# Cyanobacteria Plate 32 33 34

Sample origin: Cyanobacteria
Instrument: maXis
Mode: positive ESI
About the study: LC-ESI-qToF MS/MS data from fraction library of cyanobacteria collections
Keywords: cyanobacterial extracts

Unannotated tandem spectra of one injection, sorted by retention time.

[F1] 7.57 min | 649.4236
strong (>30%): 336.2075
medium (5-30%): 335.2550 337.1047 337.2097 338.2039
weak (<5%): 323.1914 324.1956 336.0717 336.2594 336.9342 338.1066 339.2085 347.1948 647.4066

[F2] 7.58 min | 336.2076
strong (>30%): 336.2066
medium (5-30%): 159.0114

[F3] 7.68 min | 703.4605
strong (>30%): 703.4619
medium (5-30%): 210.1531 232.1275 449.2571
weak (<5%): 211.1488 250.1385 337.1101 349.2126 392.3159 450.2643 480.3052 481.3115 691.7021

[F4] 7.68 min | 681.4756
strong (>30%): 210.1478
medium (5-30%): 100.1123 126.0539 168.1026 182.1202 211.1537 224.1731 350.2459 351.2513 353.2592 365.1262 472.3345 500.3660 681.4832

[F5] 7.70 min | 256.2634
strong (>30%): 256.2643
medium (5-30%): 172.0982

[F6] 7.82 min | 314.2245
strong (>30%): 314.2240
medium (5-30%): 149.0589
weak (<5%): 100.0776 312.1933 312.2295

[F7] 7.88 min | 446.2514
strong (>30%): 446.2514
medium (5-30%): 224.0940
weak (<5%): 166.0864 177.0356 180.1008 205.0690 367.1978

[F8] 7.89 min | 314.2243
strong (>30%): 314.2235
medium (5-30%): 149.0596 312.2311
weak (<5%): 105.0326 239.2453 281.2458

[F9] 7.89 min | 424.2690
strong (>30%): 114.0549 166.0862 224.0923
medium (5-30%): 183.1754 196.0965 225.0934 226.0941 242.1070 424.2687

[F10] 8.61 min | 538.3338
strong (>30%): 538.3364
medium (5-30%): 136.0367
weak (<5%): 180.0614 381.2672 535.3597 536.3655

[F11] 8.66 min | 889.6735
strong (>30%): 181.0475 889.6740
medium (5-30%): 183.0948 193.0502 253.0669 281.1335 291.1933 294.0985 295.1460 301.2067 377.2668 391.2797 395.2044 407.2380 449.2833 461.3563 462.3662 477.3504 489.3435 531.3601 549.3755 571.3634

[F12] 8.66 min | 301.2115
strong (>30%): 258.2500 301.2117
medium (5-30%): 240.2398 241.2442 257.2476 259.2542 275.2549 276.2614 298.3087
weak (<5%): 129.0784 221.2253 239.2331

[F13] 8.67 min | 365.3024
strong (>30%): 365.3018
medium (5-30%): 363.3136

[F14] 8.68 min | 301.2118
strong (>30%): 257.2473 258.2511 301.2114
medium (5-30%): 239.2349 240.2442 259.2534 276.2603 277.2626
weak (<5%): 275.2563

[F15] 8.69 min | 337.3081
strong (>30%): 337.3077
weak (<5%): 111.1163 219.1425 335.2274

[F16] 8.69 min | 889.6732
strong (>30%): 889.6735
medium (5-30%): 109.1022 181.0479 253.0641 265.1400 291.1951 301.2115 335.2125 353.1571 367.1749 377.2686 409.2057 449.2867 461.3599 533.3737 547.3874 549.3735 579.4263 657.4849 657.5249 658.4863 745.5666

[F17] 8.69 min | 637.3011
strong (>30%): 575.2631 637.3018
medium (5-30%): 273.1848 301.2068 320.2579 321.2403 474.2590 487.2128 547.2690 548.2654 549.2817 576.2715 577.2827 635.4243

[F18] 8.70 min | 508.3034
strong (>30%): 508.3038
medium (5-30%): 174.0913 186.0934 268.1345
weak (<5%): 95.0494 121.0999 175.0962 190.0549 196.0739 212.1473 218.0810 240.1373 269.1354 286.1368 308.1243 417.2432 468.3491

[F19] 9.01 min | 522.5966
strong (>30%): 522.5956
weak (<5%): 270.3137

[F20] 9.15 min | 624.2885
strong (>30%): 545.2549 564.2733 622.0282 624.2867
medium (5-30%): 393.9665 422.2462 476.2159 476.2550 477.2264 487.2380 499.2154 503.2418 504.2406 509.2838 517.2260 517.2629 546.2513 547.2606 565.2760 573.2446 605.2747 622.3889

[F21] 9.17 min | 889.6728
strong (>30%): 889.6745
medium (5-30%): 181.0459 267.0873 281.1398 353.1557 355.2809 377.2691 391.2051 407.2385 449.2850 461.3582 465.2835 475.2693 489.3127 489.3489 501.3535 549.3705 561.3773 645.2617 657.4652 729.5643 788.5599

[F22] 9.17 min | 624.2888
strong (>30%): 545.2550 573.2437 622.0275 624.2921
medium (5-30%): 239.1593 376.2209 421.2378 450.2796 473.2314 476.2234 499.2149 505.2240 507.2719 517.2551 535.2665 536.2768 540.0009 546.2536 547.2632 564.2761 591.2538 606.2786

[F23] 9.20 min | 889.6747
strong (>30%): 889.6723
medium (5-30%): 109.1023 180.0355 181.0463 195.0609 235.1289 253.0684 272.0533 277.1352 281.1333 309.2002 353.1603 365.2314 377.2668 461.3626 517.3476 533.3834 534.3820 549.3761 550.3832 645.4658 689.4924

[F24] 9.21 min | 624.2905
strong (>30%): 545.2585 546.2623 622.0295 624.2906
medium (5-30%): 292.9227 393.9724 421.2402 422.2388 477.9987 499.2116 503.2524 508.2771 517.2682 535.2675 536.2689 540.0035 564.2714 573.2493 574.2512 605.2808 606.2814 622.4476

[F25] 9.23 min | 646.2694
strong (>30%): 585.2502 613.2381 627.2661 628.2636 646.2678
medium (5-30%): 338.1072 538.2235 539.2092 586.2457

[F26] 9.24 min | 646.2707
strong (>30%): 585.2443 613.2390 627.2607 646.2700
medium (5-30%): 521.2012 537.2261 538.2300 539.2244 554.2207 586.2465 587.2560 614.2404 628.2560

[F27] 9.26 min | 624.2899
strong (>30%): 545.2553 546.2567 573.2487 624.2894
medium (5-30%): 421.2400 422.2464 459.2176 476.2190 477.2274 485.2354 486.2050 503.2434 517.2571 535.2701 536.2750 547.2611 564.2728 574.2520 605.2746 606.2775 622.0308
weak (<5%): 499.2129

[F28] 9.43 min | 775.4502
strong (>30%): 775.4484
medium (5-30%): 367.2468 368.1985 432.1999 433.2083 434.1982 773.4651
weak (<5%): 400.2265

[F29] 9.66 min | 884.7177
strong (>30%): 109.1009 181.0467 235.2038 467.3685 544.4398 547.4728 549.3726 559.4229 884.7166
medium (5-30%): 137.0959 195.0969 207.1772 217.1911 241.1901 377.2252 461.3589 531.3616 533.3760 543.4290 593.2716 594.2900 799.6754

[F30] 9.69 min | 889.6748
strong (>30%): 889.6741
medium (5-30%): 181.0475 253.0660 281.1350 291.1939 353.1565 377.2688 449.2880 549.3770
weak (<5%): 195.0630 240.0596 265.1395 295.1515 337.1622 389.2298 409.2165 461.3604 477.3556 533.3787 585.4440 645.4637 657.5001
